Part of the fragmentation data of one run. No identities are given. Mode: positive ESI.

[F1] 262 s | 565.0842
  (195.035, 26)
  (311.000, 4)
  (329.011, 14)
  (371.053, 100)
  (427.302, 5)
  (565.084, 8)

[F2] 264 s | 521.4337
  (59.062, 16)
  (195.037, 9)
  (196.036, 1)
  (439.292, 1)
  (463.377, 3)
  (503.319, 1)
  (504.259, 1)
  (521.430, 100)

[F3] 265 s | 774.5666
  (184.073, 26)
  (756.551, 79)
  (774.560, 100)

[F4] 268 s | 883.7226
  (175.133, 8)
  (233.175, 6)
  (291.219, 4)
  (349.259, 4)
  (599.436, 100)
  (866.693, 33)
  (883.713, 86)

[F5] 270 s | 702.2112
  (223.063, 15)
  (266.998, 14)
  (281.053, 21)
  (341.021, 33)
  (355.069, 76)
  (371.100, 69)
  (429.090, 48)
  (445.118, 41)
  (667.176, 12)
  (702.211, 100)

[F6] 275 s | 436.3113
  (153.054, 5)
  (324.230, 4)
  (352.255, 3)
  (374.275, 6)
  (376.289, 52)
  (380.291, 3)
  (394.299, 7)
  (418.342, 7)
  (419.312, 6)
  (436.309, 100)

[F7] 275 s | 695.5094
  (338.343, 3)
  (512.447, 21)
  (580.539, 13)
  (580.568, 2)
  (636.434, 27)
  (637.440, 1)
  (695.505, 100)

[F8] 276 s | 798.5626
  (184.074, 14)
  (217.021, 1)
  (360.323, 1)
  (461.376, 1)
  (605.077, 1)
  (780.548, 20)
  (781.614, 1)
  (798.558, 100)

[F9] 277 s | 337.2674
  (59.065, 19)
  (196.033, 10)
  (201.048, 24)
  (216.951, 28)
  (278.207, 6)
  (279.095, 100)
  (337.264, 9)

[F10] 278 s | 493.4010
  (59.064, 57)
  (195.032, 17)
  (239.000, 46)
  (252.040, 24)
  (307.110, 27)
  (364.169, 52)
  (372.923, 12)
  (420.255, 13)
  (433.031, 19)
  (476.302, 100)

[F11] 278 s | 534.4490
  (100.116, 17)
  (116.972, 7)
  (195.036, 100)
  (196.041, 31)
  (427.082, 8)
  (435.340, 22)
  (435.363, 28)
  (439.122, 21)
  (452.373, 15)
  (474.240, 7)

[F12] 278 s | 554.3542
  (217.017, 100)
  (223.063, 9)
  (281.056, 8)
  (355.067, 11)
  (360.329, 5)
  (371.109, 10)
  (554.357, 22)

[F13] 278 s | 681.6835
  (344.348, 100)
  (439.216, 6)
  (496.273, 7)
  (552.322, 7)
  (552.344, 4)
  (608.403, 13)
  (621.421, 6)
  (664.452, 26)
  (664.483, 10)
  (681.681, 19)

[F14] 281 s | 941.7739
  (175.133, 8)
  (233.175, 5)
  (291.215, 5)
  (349.260, 5)
  (657.477, 100)
  (924.731, 32)

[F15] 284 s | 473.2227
  (147.020, 14)
  (147.117, 5)
  (165.031, 6)
  (229.002, 6)
  (305.034, 7)
  (361.096, 15)
  (417.159, 100)
  (473.221, 41)

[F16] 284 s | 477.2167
  (213.164, 4)
  (215.144, 11)
  (223.051, 20)
  (243.175, 5)
  (271.205, 17)
  (279.115, 33)
  (305.035, 18)
  (335.177, 58)
  (361.095, 55)
  (417.160, 100)

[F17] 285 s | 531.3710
  (59.062, 15)
  (59.074, 2)
  (195.036, 3)
  (237.083, 9)
  (411.029, 4)
  (531.377, 100)

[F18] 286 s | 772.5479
  (184.075, 18)
  (185.079, 1)
  (509.181, 2)
  (565.242, 5)
  (621.321, 6)
  (621.343, 2)
  (638.361, 2)
  (712.423, 1)
  (712.529, 1)
  (772.553, 100)

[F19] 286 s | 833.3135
  (184.071, 25)
  (219.172, 62)
  (355.064, 50)
  (552.340, 38)
  (621.316, 40)
  (639.155, 40)
  (770.516, 37)
  (770.537, 100)
  (789.273, 22)
  (815.570, 46)

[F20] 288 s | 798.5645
  (184.073, 17)
  (621.307, 1)
  (780.547, 15)
  (796.028, 1)
  (798.558, 100)

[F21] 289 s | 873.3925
  (59.064, 8)
  (195.036, 28)
  (253.090, 100)
  (679.365, 99)

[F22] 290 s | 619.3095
  (560.174, 100)
  (560.211, 100)

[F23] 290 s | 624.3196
  (223.051, 2)
  (337.188, 2)
  (454.125, 3)
  (455.124, 4)
  (456.131, 4)
  (511.191, 11)
  (512.194, 17)
  (567.255, 5)
  (568.255, 15)
  (624.318, 100)

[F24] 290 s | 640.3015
  (336.182, 5)
  (454.128, 6)
  (455.130, 7)
  (510.190, 17)
  (511.192, 28)
  (566.252, 8)
  (567.255, 28)
  (622.315, 8)
  (623.316, 100)

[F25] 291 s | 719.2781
  (184.074, 55)
  (465.332, 3)
  (659.259, 2)
  (701.553, 3)
  (719.275, 100)

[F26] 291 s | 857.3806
  (195.036, 22)
  (237.083, 100)
  (857.390, 40)

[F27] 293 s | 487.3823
  (165.091, 16)
  (177.091, 6)
  (189.092, 5)
  (191.107, 6)
  (203.108, 16)
  (205.121, 5)
  (231.137, 6)
  (427.356, 57)
  (445.369, 36)
  (487.378, 100)

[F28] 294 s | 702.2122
  (184.075, 17)
  (281.053, 21)
  (341.018, 30)
  (355.071, 69)
  (371.101, 55)
  (429.090, 42)
  (445.120, 40)
  (643.294, 24)
  (644.294, 20)
  (702.212, 100)

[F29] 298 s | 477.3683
  (59.063, 58)
  (195.038, 4)
  (271.212, 5)
  (335.178, 6)
  (361.098, 6)
  (361.114, 4)
  (417.165, 13)
  (445.363, 5)
  (460.261, 6)
  (477.373, 100)

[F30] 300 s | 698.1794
  (433.160, 6)
  (475.202, 4)
  (498.157, 5)
  (521.144, 20)
  (594.167, 26)
  (638.161, 100)
  (656.167, 33)
  (698.180, 50)

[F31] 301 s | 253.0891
  (59.063, 44)
  (116.968, 84)
  (134.978, 7)
  (195.036, 100)
  (253.089, 12)

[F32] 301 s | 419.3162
  (57.071, 8)
  (71.088, 18)
  (85.103, 11)
  (127.149, 17)
  (149.023, 91)
  (153.057, 11)
  (275.165, 27)
  (293.171, 10)
  (314.995, 8)
  (419.321, 100)

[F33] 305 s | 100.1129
  (55.057, 100)
  (83.087, 74)
  (100.112, 67)

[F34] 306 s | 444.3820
  (59.063, 3)
  (150.086, 18)
  (150.095, 8)
  (178.080, 11)
  (192.147, 3)
  (416.392, 68)
  (416.421, 7)
  (427.385, 7)
  (444.383, 100)

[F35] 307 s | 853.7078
  (117.091, 4)
  (175.132, 8)
  (291.220, 7)
  (349.261, 5)
  (541.394, 100)
  (697.516, 7)
  (836.659, 14)
  (836.691, 28)
  (853.700, 70)

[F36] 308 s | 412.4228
  (59.063, 57)
  (100.114, 26)
  (217.017, 46)
  (218.022, 34)
  (232.974, 17)
  (232.984, 38)
  (250.998, 26)
  (292.998, 42)
  (352.044, 46)
  (412.424, 100)

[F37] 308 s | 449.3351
  (59.062, 100)
  (195.038, 34)
  (196.045, 28)
  (197.044, 17)
  (207.094, 9)
  (255.101, 26)
  (255.116, 10)
  (431.392, 42)
  (431.416, 13)
  (449.330, 68)

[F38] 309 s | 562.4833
  (83.088, 9)
  (100.110, 39)
  (133.092, 2)
  (195.040, 7)
  (444.373, 11)
  (480.405, 11)
  (562.477, 100)

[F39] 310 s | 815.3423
  (116.967, 5)
  (195.037, 98)
  (427.010, 6)
  (603.034, 25)
  (621.019, 5)
  (621.045, 12)
  (697.528, 8)
  (797.047, 10)
  (797.091, 7)
  (815.341, 100)

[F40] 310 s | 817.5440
  (184.073, 22)
  (219.175, 53)
  (470.230, 30)
  (526.297, 27)
  (632.332, 37)
  (688.397, 100)
  (713.492, 43)
  (744.460, 46)
  (759.574, 31)
  (800.526, 38)

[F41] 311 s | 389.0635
  (116.968, 29)
  (134.978, 4)
  (195.036, 100)
  (371.053, 25)
  (389.063, 8)

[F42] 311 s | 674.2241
  (557.157, 5)
  (614.181, 28)
  (616.169, 100)
  (674.232, 14)

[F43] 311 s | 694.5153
  (236.233, 3)
  (448.777, 4)
  (474.464, 8)
  (492.480, 12)
  (579.534, 72)
  (654.406, 5)
  (664.977, 11)
  (694.519, 100)

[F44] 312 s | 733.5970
  (184.073, 27)
  (675.543, 100)
  (733.588, 18)

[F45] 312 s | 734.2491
  (184.075, 4)
  (616.176, 100)
  (674.232, 16)
  (675.540, 5)
  (676.545, 22)

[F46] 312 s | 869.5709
  (184.073, 21)
  (675.539, 100)
  (811.207, 5)
  (869.568, 19)

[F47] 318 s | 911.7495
  (184.073, 15)
  (599.434, 54)
  (701.566, 9)
  (717.557, 16)
  (723.542, 100)
  (724.541, 8)
  (853.552, 28)
  (853.582, 22)
  (894.726, 33)
  (911.754, 59)

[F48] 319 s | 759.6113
  (184.073, 30)
  (701.559, 100)
  (759.607, 17)

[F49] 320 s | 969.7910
  (175.133, 8)
  (233.173, 4)
  (291.216, 4)
  (349.259, 4)
  (657.477, 100)
  (952.767, 28)
  (969.793, 94)

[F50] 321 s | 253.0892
  (59.063, 44)
  (116.969, 74)
  (134.979, 6)
  (195.038, 100)
  (253.091, 10)

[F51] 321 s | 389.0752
  (116.969, 31)
  (134.979, 5)
  (195.036, 100)
  (371.056, 19)

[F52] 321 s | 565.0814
  (195.038, 21)
  (329.009, 12)
  (371.053, 100)
  (565.088, 6)

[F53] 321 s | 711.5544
  (528.472, 15)
  (651.169, 8)
  (694.415, 9)
  (698.530, 26)
  (711.555, 100)

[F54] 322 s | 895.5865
  (184.074, 20)
  (701.559, 100)
  (895.591, 18)

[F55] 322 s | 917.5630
  (540.475, 5)
  (664.466, 14)
  (723.540, 100)
  (917.567, 13)

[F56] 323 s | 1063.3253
  (184.072, 28)
  (540.455, 10)
  (664.460, 14)
  (701.559, 100)
  (702.561, 51)
  (723.542, 98)
  (724.543, 33)
  (724.568, 7)
  (811.215, 9)
  (1063.315, 48)

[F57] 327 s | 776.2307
  (281.052, 17)
  (341.016, 17)
  (355.072, 40)
  (371.103, 41)
  (429.092, 15)
  (445.119, 21)
  (503.105, 8)
  (617.180, 9)
  (741.208, 11)
  (776.237, 100)

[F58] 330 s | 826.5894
  (184.073, 39)
  (621.484, 5)
  (632.169, 12)
  (643.469, 100)
  (766.489, 7)
  (767.465, 91)
  (768.544, 6)
  (808.584, 75)

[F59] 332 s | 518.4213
  (100.112, 5)
  (167.070, 7)
  (389.330, 4)
  (413.337, 4)
  (419.367, 6)
  (431.350, 100)
  (459.247, 4)
  (518.429, 24)

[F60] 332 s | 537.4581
  (59.063, 35)
  (116.973, 12)
  (195.029, 30)
  (195.044, 4)
  (281.039, 10)
  (281.056, 10)
  (461.387, 12)
  (461.402, 19)
  (520.277, 7)
  (537.452, 100)

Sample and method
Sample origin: Homo sapiens
Sample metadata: time: baseline before first ECT; method: QTOF positive mode; material: blood plasma; treatment: electroconvulsive therapy; clinical group: treatment-resistant depression
Dataset: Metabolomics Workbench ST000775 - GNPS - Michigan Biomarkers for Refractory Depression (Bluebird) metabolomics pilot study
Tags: Metabolomics Workbench, ST000775, MS analysis
